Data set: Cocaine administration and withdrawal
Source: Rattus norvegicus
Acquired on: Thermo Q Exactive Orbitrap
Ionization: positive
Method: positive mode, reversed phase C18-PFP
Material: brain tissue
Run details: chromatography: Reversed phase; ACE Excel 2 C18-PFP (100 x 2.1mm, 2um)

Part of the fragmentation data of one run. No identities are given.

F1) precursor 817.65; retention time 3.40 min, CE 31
strong (>30%): 319.18 387.17 583.30 758.71 799.44
medium (5-30%): 270.21 302.13 320.26 330.26 369.35 388.28 429.35 430.28 447.18 584.36 594.02 649.02 649.89 657.90 658.56 672.37 696.60 697.56 732.29 749.67 750.61 760.12 761.16 783.49 791.41 800.30 808.09
weak (<5%): 301.19 624.57 782.59 794.31

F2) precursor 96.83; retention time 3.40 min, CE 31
strong (>30%): 55.15 69.13 79.16
medium (5-30%): 66.84

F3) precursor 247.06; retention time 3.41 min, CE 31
strong (>30%): 144.08
medium (5-30%): 203.12 229.05
weak (<5%): 185.09 186.09

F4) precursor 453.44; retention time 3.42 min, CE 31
strong (>30%): 435.39 436.35
medium (5-30%): 209.20 226.22 336.29
weak (<5%): 210.21

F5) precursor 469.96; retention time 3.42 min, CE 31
strong (>30%): 396.24 397.24 424.31 425.27 451.21 452.28
medium (5-30%): 301.14 370.36 371.25 381.39 384.32 385.43 395.60 398.34 405.15 406.13 407.91 408.97 410.14 411.16 413.29 414.31 423.28 426.43 433.38 437.29 439.43 441.52 442.42 443.39 446.94 448.09 453.33 454.92 460.20 461.16

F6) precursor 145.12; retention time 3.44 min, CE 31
strong (>30%): 85.13
medium (5-30%): 127.06
weak (<5%): 86.14 103.12

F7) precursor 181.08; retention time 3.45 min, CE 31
strong (>30%): 133.14 134.13
medium (5-30%): 135.11 148.99 163.07
weak (<5%): 136.20 161.99

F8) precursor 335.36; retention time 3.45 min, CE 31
strong (>30%): 318.09 326.62
weak (<5%): 318.74

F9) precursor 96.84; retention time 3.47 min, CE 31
strong (>30%): 69.12
medium (5-30%): 55.13 68.32 70.19

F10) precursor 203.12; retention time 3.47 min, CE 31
strong (>30%): 159.08
medium (5-30%): 156.14 157.24 160.15 161.22 175.28 184.07 185.08 186.28
weak (<5%): 129.20 146.42 152.17 158.12

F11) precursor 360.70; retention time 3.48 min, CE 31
strong (>30%): 218.15 276.24 303.32 312.19 313.22 341.19 342.33 343.27
medium (5-30%): 163.21 199.09 201.09 203.21 221.19 232.25 244.28 258.07 260.33 262.95 285.21 286.08 299.20 300.40 301.32 302.42 304.47 314.32 315.32 316.33 317.21 318.17 331.20 332.29 344.38 345.25 346.18 350.47

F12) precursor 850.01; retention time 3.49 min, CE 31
strong (>30%): 752.25 775.80 779.25 784.89 785.50 832.42
medium (5-30%): 624.29 631.69 660.32 664.83 674.18 710.28 715.12 723.63 724.61 742.86 746.05 746.94 753.48 759.60 769.83 773.04 774.14 776.59 782.33 784.02 786.56 805.95 809.60 814.98 829.71 831.81 833.83 834.70 837.57 838.73

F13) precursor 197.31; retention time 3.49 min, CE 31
strong (>30%): 124.08 178.08 180.10
medium (5-30%): 135.18 152.06 154.25 163.24 164.22 165.16 166.20 168.19 169.22 170.10 179.16 181.10
weak (<5%): 138.15

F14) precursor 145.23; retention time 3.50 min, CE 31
strong (>30%): 85.14 127.06
weak (<5%): 86.11 103.06

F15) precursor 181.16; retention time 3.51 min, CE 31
strong (>30%): 133.13 134.11
medium (5-30%): 135.14 148.97
weak (<5%): 132.19

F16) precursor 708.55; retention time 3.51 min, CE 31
strong (>30%): 631.90 698.17
medium (5-30%): 380.47 532.26 559.85 584.45 585.07 589.33 643.81 660.06 664.70 671.79 674.67 678.91 688.78 690.95 691.90 694.71 695.43 696.62
weak (<5%): 330.82 336.09 566.50 574.15 598.49 601.85 621.06 625.77 634.61 665.54 683.12 684.27 685.18 693.30 693.95

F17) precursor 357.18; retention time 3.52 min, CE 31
strong (>30%): 340.12 348.61

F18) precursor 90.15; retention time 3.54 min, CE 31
strong (>30%): 72.03
medium (5-30%): 61.39 62.17 73.16

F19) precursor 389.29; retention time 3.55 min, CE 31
strong (>30%): 313.24 325.26 371.26
medium (5-30%): 312.37 314.22 324.31 326.20 343.21 344.25 370.42 372.26

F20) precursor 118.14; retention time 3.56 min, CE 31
strong (>30%): 72.07

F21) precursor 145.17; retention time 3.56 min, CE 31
strong (>30%): 85.12 127.04
medium (5-30%): 86.12 103.15

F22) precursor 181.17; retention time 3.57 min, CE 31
strong (>30%): 133.17 134.14
medium (5-30%): 135.12 148.97
weak (<5%): 132.11 162.01

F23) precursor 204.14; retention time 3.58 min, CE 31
strong (>30%): 94.12
medium (5-30%): 111.04
weak (<5%): 186.06

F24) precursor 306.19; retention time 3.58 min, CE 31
strong (>30%): 122.08 288.13 289.00
medium (5-30%): 167.09 270.03 287.31
weak (<5%): 271.14

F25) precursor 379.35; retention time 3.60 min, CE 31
strong (>30%): 362.18 370.67

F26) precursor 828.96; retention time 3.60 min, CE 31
strong (>30%): 753.15 781.42 803.23
medium (5-30%): 707.92 712.47 798.45 810.78 811.95 812.61
weak (<5%): 647.45 687.63 779.51 782.49

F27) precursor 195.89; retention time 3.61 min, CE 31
strong (>30%): 163.96
medium (5-30%): 163.31 177.14 178.16
weak (<5%): 154.19

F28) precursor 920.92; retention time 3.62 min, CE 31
strong (>30%): 823.39 853.24
medium (5-30%): 500.43 785.42 786.03 814.12 852.56 890.80 891.58 900.73 904.56 909.29 909.94
weak (<5%): 817.35 824.31 854.73 881.50 901.64 902.37

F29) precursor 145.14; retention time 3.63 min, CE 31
strong (>30%): 85.12 127.08
medium (5-30%): 86.09
weak (<5%): 103.21

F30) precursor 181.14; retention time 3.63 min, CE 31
strong (>30%): 133.15 134.12
medium (5-30%): 135.11 149.08
weak (<5%): 132.34 161.98 163.04
